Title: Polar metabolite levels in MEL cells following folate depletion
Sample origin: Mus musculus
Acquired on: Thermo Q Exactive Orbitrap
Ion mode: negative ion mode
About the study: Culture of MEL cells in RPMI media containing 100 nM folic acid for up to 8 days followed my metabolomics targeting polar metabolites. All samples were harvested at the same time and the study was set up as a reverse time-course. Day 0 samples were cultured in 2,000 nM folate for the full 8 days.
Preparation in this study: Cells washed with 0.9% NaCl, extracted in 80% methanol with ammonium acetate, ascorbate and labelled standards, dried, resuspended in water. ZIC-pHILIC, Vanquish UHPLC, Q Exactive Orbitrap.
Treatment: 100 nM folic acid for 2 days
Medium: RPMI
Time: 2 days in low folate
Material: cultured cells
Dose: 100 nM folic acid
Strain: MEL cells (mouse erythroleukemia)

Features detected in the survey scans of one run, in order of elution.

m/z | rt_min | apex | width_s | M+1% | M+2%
271.027 | 6.38 | 1.0e5 | 24 | - | -
179.057 | 6.38 | 7.6e4 | 51 | - | -
128.970 | 6.38 | 7.4e4 | 29 | - | -
287.006 | 6.38 | 6.8e4 | 24 | - | -
325.042 | 6.38 | 5.0e4 | 26 | - | -
101.025 | 6.41 | 6.1e5 | 45 | 7 | -
382.064 | 6.41 | 1.9e5 | 33 | - | -
146.018 | 6.41 | 1.1e5 | 30 | - | -
270.977 | 6.41 | 9.5e4 | 40 | - | -
150.040 | 6.41 | 9.5e4 | 24 | - | -
405.030 | 6.41 | 6.7e4 | 20 | - | -
130.999 | 6.41 | 6.6e4 | 37 | - | -
156.991 | 6.41 | 5.7e4 | 7 | - | -
242.177 | 6.41 | 4.7e4 | 7 | - | -
279.234 | 6.41 | 4.3e4 | 9 | - | -
123.902 | 6.43 | 4.5e5 | 112 | - | -
321.048 | 6.43 | 3.2e5 | 30 | - | -
255.013 | 6.43 | 3.0e5 | 64 | - | -
112.012 | 6.43 | 2.9e5 | 40 | - | -
131.091 | 6.43 | 2.1e5 | 6 | - | -
89.047 | 6.43 | 1.8e5 | 26 | - | -
114.025 | 6.43 | 1.7e5 | 29 | - | -
481.066 | 6.43 | 1.6e5 | 22 | - | -
287.022 | 6.43 | 1.5e5 | 19 | - | -
152.981 | 6.43 | 1.4e5 | 49 | - | -
191.010 | 6.43 | 1.2e5 | 24 | - | -
402.062 | 6.43 | 9.6e4 | 36 | - | -
247.064 | 6.43 | 9.0e4 | 30 | - | -
457.176 | 6.43 | 7.3e4 | 9 | - | -
152.036 | 6.43 | 7.0e4 | 42 | - | -
313.005 | 6.43 | 5.5e4 | 24 | - | -
288.054 | 6.45 | 6.2e5 | 23 | 21 | -
293.034 | 6.45 | 5.8e5 | 10 | - | -
409.045 | 6.45 | 5.7e5 | 13 | 15 | -
306.052 | 6.45 | 5.0e5 | 6 | - | -
261.043 | 6.45 | 3.8e5 | 10 | - | -
287.058 | 6.45 | 2.1e5 | 13 | - | -
181.012 | 6.45 | 1.9e5 | 33 | - | -
306.065 | 6.45 | 1.8e5 | 14 | - | -
408.048 | 6.45 | 1.3e5 | 14 | - | -
156.002 | 6.45 | 1.1e5 | 47 | - | -
156.054 | 6.45 | 1.0e5 | 22 | - | -
389.054 | 6.45 | 8.8e4 | 29 | - | -
228.010 | 6.45 | 8.7e4 | 55 | - | -
316.049 | 6.45 | 8.1e4 | 24 | - | -
131.026 | 6.45 | 7.5e4 | 24 | - | -
229.001 | 6.45 | 7.2e4 | 46 | - | -
408.061 | 6.45 | 6.4e4 | 33 | - | -
352.214 | 6.45 | 6.4e4 | 26 | - | -
129.069 | 6.45 | 6.3e4 | 27 | - | -
198.022 | 6.45 | 5.9e4 | 22 | - | -
89.002 | 6.48 | 1.7e5 | 16 | - | -
365.057 | 6.48 | 1.1e5 | 34 | - | -
264.045 | 6.48 | 9.3e4 | 42 | - | -
89.015 | 6.48 | 7.5e4 | 13 | - | -
149.034 | 6.48 | 6.6e4 | 34 | - | -
128.971 | 6.48 | 5.6e4 | 12 | - | -
394.101 | 6.50 | 6.9e4 | 22 | - | -
103.023 | 6.50 | 6.8e4 | 27 | - | -
156.999 | 6.50 | 6.4e4 | 90 | - | -
186.957 | 6.50 | 5.4e4 | 29 | - | -
212.018 | 6.53 | 7.2e4 | 23 | - | -
210.034 | 6.53 | 5.2e4 | 22 | - | -
429.153 | 6.53 | 5.2e4 | 17 | - | -
192.002 | 6.53 | 4.3e4 | 26 | - | -
188.050 | 6.55 | 9.9e4 | 26 | - | -
272.039 | 6.55 | 6.6e4 | 64 | - | -
459.328 | 6.55 | 4.1e4 | 53 | - | -
192.999 | 6.57 | 1.6e5 | 40 | - | -
280.105 | 6.57 | 7.3e4 | 19 | - | -
221.155 | 6.57 | 6.3e4 | 23 | - | -
189.041 | 6.57 | 5.5e4 | 7 | - | -
325.042 | 6.57 | 4.9e4 | 7 | - | -
221.083 | 6.57 | 4.9e4 | 28 | - | -
275.041 | 6.57 | 4.1e4 | 12 | - | -
89.029 | 6.60 | 1.4e5 | 25 | - | -
134.048 | 6.60 | 7.8e4 | 16 | - | -
207.014 | 6.60 | 6.8e4 | 13 | - | -
340.205 | 6.60 | 6.7e4 | 14 | - | -
396.350 | 6.60 | 5.6e4 | 19 | - | -
251.017 | 6.60 | 5.2e4 | 13 | - | -
267.234 | 6.60 | 4.4e4 | 30 | - | -
270.947 | 6.60 | 4.1e4 | 25 | - | -
145.051 | 6.60 | 3.7e4 | 23 | - | -
88.997 | 6.62 | 1.1e5 | 16 | - | -
363.022 | 6.62 | 4.4e4 | 9 | - | -
89.028 | 6.65 | 3.8e5 | 20 | 12 | -
100.041 | 6.65 | 8.7e4 | 12 | - | -
89.032 | 6.65 | 7.7e4 | 53 | - | -
399.043 | 6.65 | 5.3e4 | 17 | - | -
457.177 | 6.65 | 4.3e4 | 16 | - | -
279.234 | 6.65 | 4.2e4 | 22 | - | -
107.934 | 6.65 | 4.1e4 | 19 | - | -
337.043 | 6.65 | 4.0e4 | 30 | - | -
270.987 | 6.65 | 3.2e4 | 12 | - | -
171.028 | 6.67 | 7.6e4 | 22 | - | -
158.083 | 6.67 | 6.2e4 | 52 | - | -
103.040 | 6.67 | 5.6e4 | 33 | - | -
145.003 | 6.67 | 4.6e4 | 20 | - | -
228.206 | 6.67 | 4.3e4 | 22 | - | -
220.083 | 6.69 | 1.2e5 | 27 | - | -
412.111 | 6.69 | 5.5e4 | 26 | - | -
277.145 | 6.69 | 5.1e4 | 16 | - | -
124.041 | 6.69 | 4.5e4 | 22 | - | -
191.108 | 6.69 | 4.5e4 | 22 | - | -
136.992 | 6.69 | 4.3e4 | 46 | - | -
320.117 | 6.69 | 4.2e4 | 12 | - | -
166.997 | 6.69 | 4.0e4 | 22 | - | -
127.015 | 6.69 | 3.7e4 | 32 | - | -
123.057 | 6.69 | 3.5e4 | 16 | - | -
222.099 | 6.72 | 5.1e5 | 19 | 12 | -
125.901 | 6.72 | 1.4e5 | 30 | - | -
129.014 | 6.72 | 7.7e4 | 13 | - | -
293.035 | 6.72 | 5.0e4 | 33 | - | -
164.979 | 6.72 | 4.0e4 | 27 | - | -
223.799 | 6.72 | 3.2e4 | 7 | - | -
134.048 | 6.74 | 7.2e4 | 6 | - | -
238.128 | 6.74 | 5.2e4 | 12 | - | -
282.120 | 6.74 | 3.6e4 | 9 | - | -
129.059 | 6.74 | 3.3e4 | 28 | - | -
132.982 | 6.77 | 3.6e5 | 23 | - | -
127.004 | 6.77 | 6.6e4 | 6 | - | -
89.035 | 6.77 | 3.1e4 | 15 | - | -
285.095 | 6.79 | 7.4e4 | 13 | - | -
179.015 | 6.79 | 5.8e4 | 17 | - | -
325.043 | 6.79 | 4.1e4 | 13 | - | -
213.078 | 6.79 | 3.1e4 | 24 | - | -
405.030 | 6.82 | 3.5e4 | 15 | - | -
129.025 | 6.84 | 9.1e4 | 19 | - | -
131.072 | 6.84 | 5.3e4 | 23 | - | -
274.021 | 6.84 | 3.7e4 | 26 | - | -
125.036 | 6.84 | 3.2e4 | 15 | - | -
164.036 | 6.84 | 3.2e4 | 25 | - | -
270.102 | 6.86 | 2.2e5 | 69 | - | -
150.043 | 6.86 | 2.2e5 | 16 | - | -
254.029 | 6.86 | 7.9e4 | 12 | - | -
261.007 | 6.86 | 4.7e4 | 13 | - | -
211.098 | 6.86 | 4.1e4 | 24 | - | -
243.063 | 6.89 | 1.3e5 | 15 | - | -
185.155 | 6.89 | 4.0e4 | 34 | - | -
254.034 | 6.91 | 5.9e4 | 20 | - | -
150.002 | 6.91 | 3.3e4 | 13 | - | -
281.151 | 6.91 | 3.3e4 | 17 | - | -
383.035 | 6.91 | 3.2e4 | 7 | - | -
191.011 | 6.94 | 5.2e4 | 15 | - | -
310.971 | 6.94 | 3.4e4 | 8 | - | -
300.018 | 6.94 | 3.1e4 | 18 | - | -
156.944 | 6.96 | 4.6e4 | 29 | - | -
136.863 | 6.96 | 4.0e4 | 32 | - | -
131.035 | 6.96 | 3.4e4 | 26 | - | -
257.968 | 6.96 | 3.4e4 | 23 | - | -
132.982 | 6.99 | 4.8e5 | 14 | - | -
254.002 | 6.99 | 1.0e5 | 23 | - | -
117.005 | 6.99 | 6.8e4 | 41 | - | -
234.977 | 6.99 | 3.6e4 | 25 | - | -
116.072 | 7.01 | 2.1e5 | 12 | - | -
234.984 | 7.01 | 7.8e4 | 37 | - | -
143.047 | 7.01 | 6.4e4 | 18 | - | -
253.998 | 7.01 | 3.6e4 | 15 | - | -
417.573 | 7.05 | 8.4e4 | 12 | - | -
202.027 | 7.05 | 4.1e4 | 10 | - | -
425.107 | 7.05 | 3.3e4 | 14 | - | -
125.900 | 7.09 | 1.8e5 | 13 | - | -
156.991 | 7.09 | 1.7e5 | 30 | - | -
132.868 | 7.09 | 1.5e5 | 30 | - | -
233.078 | 7.09 | 1.1e5 | 25 | - | -
296.075 | 7.09 | 6.1e4 | 18 | - | -
221.025 | 7.09 | 5.8e4 | 17 | - | -
240.970 | 7.09 | 4.6e4 | 23 | - | -
143.992 | 7.09 | 3.2e4 | 24 | - | -
132.982 | 7.13 | 5.8e5 | 16 | - | -
122.086 | 7.13 | 4.6e5 | 7 | - | -
201.026 | 7.13 | 3.5e5 | 23 | - | -
217.084 | 7.13 | 2.5e5 | 12 | - | -
103.957 | 7.13 | 5.8e4 | 19 | - | -
100.004 | 7.16 | 5.1e5 | 99 | - | -
292.032 | 7.16 | 5.1e5 | 49 | - | -
99.007 | 7.16 | 3.9e5 | 66 | - | -
72.993 | 7.16 | 3.6e5 | 205 | - | -
147.947 | 7.16 | 1.7e5 | 26 | - | -
159.015 | 7.16 | 1.1e5 | 38 | - | -
142.021 | 7.16 | 7.9e4 | 26 | - | -
149.945 | 7.16 | 7.5e4 | 23 | - | -
322.116 | 7.16 | 6.9e4 | 9 | - | -
324.035 | 7.16 | 6.3e4 | 9 | - | -
279.063 | 7.20 | 5.3e5 | 14 | - | -
150.018 | 7.20 | 3.5e5 | 11 | - | -
319.079 | 7.20 | 3.1e5 | 12 | - | -
176.057 | 7.20 | 2.9e5 | 9 | - | -
134.050 | 7.20 | 1.9e5 | 9 | - | -
213.013 | 7.20 | 1.7e5 | 9 | - | -
129.033 | 7.20 | 1.4e5 | 9 | - | -
74.025 | 7.20 | 1.3e5 | 11 | - | -
210.039 | 7.20 | 1.1e5 | 12 | - | -
207.052 | 7.20 | 1.0e5 | 66 | - | -
280.044 | 7.20 | 8.4e4 | 14 | - | -
263.016 | 7.20 | 8.1e4 | 37 | - | -
114.981 | 7.20 | 7.4e4 | 54 | - | -
103.040 | 7.20 | 7.3e4 | 9 | - | -
342.046 | 7.20 | 6.8e4 | 9 | - | -
